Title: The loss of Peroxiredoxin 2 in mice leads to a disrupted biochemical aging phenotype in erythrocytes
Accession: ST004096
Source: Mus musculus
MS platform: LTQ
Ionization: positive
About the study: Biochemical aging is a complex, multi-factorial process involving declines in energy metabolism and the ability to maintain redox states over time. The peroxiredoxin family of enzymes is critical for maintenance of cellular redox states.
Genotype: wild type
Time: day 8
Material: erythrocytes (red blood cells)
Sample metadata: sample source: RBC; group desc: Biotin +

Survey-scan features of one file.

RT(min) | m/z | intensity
5.44 | 512.2 | 4.8e4
5.44 | 571.4 | 2.0e4
5.44 | 688.2 | 1.9e4
5.44 | 369.4 | 1.8e4
5.44 | 863.9 | 1.6e4
5.44 | 191.1 | 1.4e4
5.44 | 363.0 | 6.8e4
5.44 | 422.1 | 6.0e4
5.44 | 812.5 | 5.4e4
5.44 | 263.3 | 5.4e4
5.44 | 776.5 | 4.5e4
5.44 | 773.6 | 3.6e4
5.44 | 147.2 | 3.5e4
5.44 | 462.3 | 3.3e4
5.44 | 284.3 | 2.5e4
5.44 | 558.2 | 2.2e4
5.44 | 601.5 | 2.0e4
5.44 | 801.8 | 2.0e4
5.44 | 898.3 | 2.0e4
5.45 | 343.2 | 4.6e4
5.45 | 854.4 | 4.4e4
5.45 | 771.7 | 4.1e4
5.45 | 727.4 | 3.3e4
5.45 | 490.2 | 3.3e4
5.45 | 841.6 | 3.3e4
5.45 | 268.2 | 2.8e4
5.45 | 732.5 | 2.6e4
5.45 | 800.5 | 2.6e4
5.45 | 541.5 | 2.0e4
5.45 | 516.3 | 2.0e4
5.45 | 823.4 | 1.9e4
5.45 | 577.4 | 1.8e4
5.45 | 536.1 | 1.5e4
5.46 | 319.3 | 6.2e4
5.46 | 436.2 | 6.1e4
5.46 | 553.4 | 5.5e4
5.46 | 554.3 | 4.9e4
5.46 | 810.5 | 4.7e4
5.46 | 409.2 | 4.6e4
5.46 | 742.5 | 4.2e4
5.46 | 655.5 | 3.7e4
5.46 | 672.5 | 3.1e4
5.46 | 815.4 | 2.7e4
5.46 | 836.2 | 2.7e4
5.46 | 716.5 | 2.2e4
5.46 | 822.7 | 2.0e4
5.46 | 762.6 | 1.7e4
5.46 | 855.1 | 1.6e4
5.46 | 701.0 | 1.5e4
5.46 | 550.3 | 6.3e4
5.46 | 772.5 | 5.9e4
5.46 | 595.4 | 5.9e4
5.46 | 424.2 | 5.2e4
5.46 | 379.2 | 5.0e4
5.46 | 813.5 | 4.2e4
5.46 | 509.4 | 4.0e4
5.46 | 639.5 | 3.9e4
5.46 | 825.8 | 3.1e4
5.46 | 683.5 | 2.8e4
5.46 | 876.5 | 2.5e4
5.46 | 749.9 | 2.4e4
5.46 | 798.5 | 2.3e4
5.46 | 755.3 | 2.2e4
5.46 | 609.4 | 1.7e4
5.47 | 551.4 | 6.6e4
5.47 | 317.4 | 5.0e4
5.47 | 511.9 | 4.2e4
5.47 | 552.4 | 4.0e4
5.47 | 517.4 | 3.8e4
5.47 | 779.5 | 3.7e4
5.47 | 378.3 | 3.5e4
5.47 | 705.4 | 2.8e4
5.47 | 579.0 | 2.7e4
5.47 | 672.9 | 2.2e4
5.47 | 860.1 | 1.7e4
5.48 | 390.4 | 4.7e4
5.48 | 375.3 | 4.6e4
5.48 | 630.2 | 4.4e4
5.48 | 741.4 | 4.2e4
5.48 | 408.3 | 3.4e4
5.48 | 740.5 | 3.2e4
5.48 | 131.2 | 1.7e4
5.48 | 626.2 | 1.6e4
5.48 | 407.4 | 5.3e4
5.48 | 774.5 | 5.2e4
5.48 | 310.2 | 4.3e4
5.48 | 180.1 | 4.2e4
5.48 | 761.7 | 3.3e4
5.48 | 364.2 | 3.3e4
5.48 | 739.6 | 2.9e4
5.48 | 797.6 | 2.7e4
5.48 | 717.4 | 2.6e4
5.48 | 867.7 | 2.3e4
5.48 | 991.3 | 2.3e4
5.48 | 586.3 | 2.1e4
5.48 | 985.6 | 2.0e4
5.48 | 728.6 | 2.0e4
5.48 | 826.9 | 2.0e4
5.48 | 877.3 | 1.9e4
5.48 | 864.2 | 1.5e4
5.48 | 282.2 | 1.4e4
5.48 | 573.4 | 1.4e4
5.48 | 734.2 | 1.3e4
5.49 | 505.3 | 6.0e4
5.49 | 321.2 | 5.3e4
5.49 | 483.1 | 4.7e4
5.49 | 622.2 | 4.0e4
5.49 | 510.3 | 3.6e4
5.49 | 825.5 | 3.3e4
5.49 | 874.5 | 2.1e4
5.49 | 618.4 | 2.0e4
5.49 | 802.7 | 1.9e4
5.50 | 753.3 | 5.5e4
5.50 | 500.3 | 5.4e4
5.50 | 781.9 | 3.2e4
5.50 | 610.2 | 2.6e4
5.50 | 212.2 | 2.4e4
5.50 | 738.5 | 2.3e4
5.50 | 798.7 | 2.3e4
5.50 | 645.4 | 2.2e4
5.50 | 253.3 | 2.1e4
5.50 | 600.2 | 2.0e4
5.50 | 230.1 | 1.9e4
5.50 | 487.3 | 1.9e4
5.50 | 236.2 | 1.8e4
5.50 | 493.3 | 1.7e4
5.50 | 786.5 | 1.7e4
5.50 | 692.7 | 1.6e4
5.50 | 247.1 | 1.6e4
5.50 | 653.4 | 1.4e4
5.50 | 104.2 | 1.3e4
5.50 | 574.3 | 1.3e4
5.50 | 708.2 | 4.1e4
5.50 | 325.3 | 4.0e4
5.50 | 683.2 | 4.0e4
5.50 | 763.9 | 3.1e4
5.50 | 777.8 | 2.6e4
5.50 | 848.9 | 2.4e4
5.50 | 876.3 | 2.3e4
5.50 | 760.5 | 2.3e4
5.50 | 856.6 | 2.2e4
5.50 | 100.2 | 2.0e4
5.50 | 215.1 | 1.9e4
5.50 | 260.2 | 1.8e4
5.50 | 660.4 | 1.3e4
5.51 | 604.4 | 3.9e4
5.51 | 764.8 | 3.1e4
5.51 | 929.3 | 1.7e4
5.51 | 188.1 | 1.6e4
5.51 | 613.0 | 1.4e4
5.51 | 562.4 | 1.3e4
5.52 | 694.4 | 4.1e4
5.52 | 476.3 | 3.8e4
5.52 | 560.3 | 3.1e4
5.52 | 492.2 | 2.1e4
5.52 | 765.4 | 1.7e4
5.52 | 516.3 | 4.6e4
5.52 | 708.6 | 3.0e4
5.52 | 218.1 | 2.4e4
5.52 | 160.3 | 2.1e4
5.52 | 607.2 | 2.0e4
5.52 | 732.2 | 1.9e4
5.52 | 886.6 | 1.7e4
5.52 | 707.6 | 1.7e4
5.52 | 914.9 | 1.6e4
5.52 | 670.2 | 1.5e4
5.53 | 484.2 | 5.9e4
5.53 | 485.2 | 4.6e4
5.53 | 710.4 | 3.5e4
5.53 | 453.3 | 2.9e4
5.53 | 803.6 | 2.4e4
5.53 | 639.0 | 2.3e4
5.53 | 913.5 | 2.0e4
5.53 | 762.3 | 1.9e4
5.53 | 888.6 | 1.9e4
5.53 | 488.3 | 1.7e4
5.53 | 624.6 | 1.5e4
5.53 | 654.1 | 1.4e4
5.53 | 216.2 | 1.3e4
5.53 | 668.5 | 8.4e3
5.54 | 594.3 | 5.6e4
5.54 | 344.2 | 5.3e4
5.54 | 648.3 | 5.1e4
5.54 | 636.4 | 4.8e4
5.54 | 404.2 | 3.7e4
5.54 | 780.5 | 3.4e4
5.54 | 764.2 | 2.8e4
5.54 | 842.4 | 2.8e4
5.54 | 792.1 | 2.8e4
5.54 | 580.3 | 2.6e4
5.54 | 844.4 | 2.6e4
5.54 | 693.8 | 2.3e4
5.54 | 538.3 | 2.2e4
5.54 | 225.1 | 1.9e4
5.54 | 688.4 | 1.9e4
5.54 | 254.2 | 1.9e4
5.54 | 176.1 | 1.6e4
5.54 | 242.3 | 1.6e4
5.54 | 262.2 | 1.5e4
5.54 | 143.2 | 1.4e4
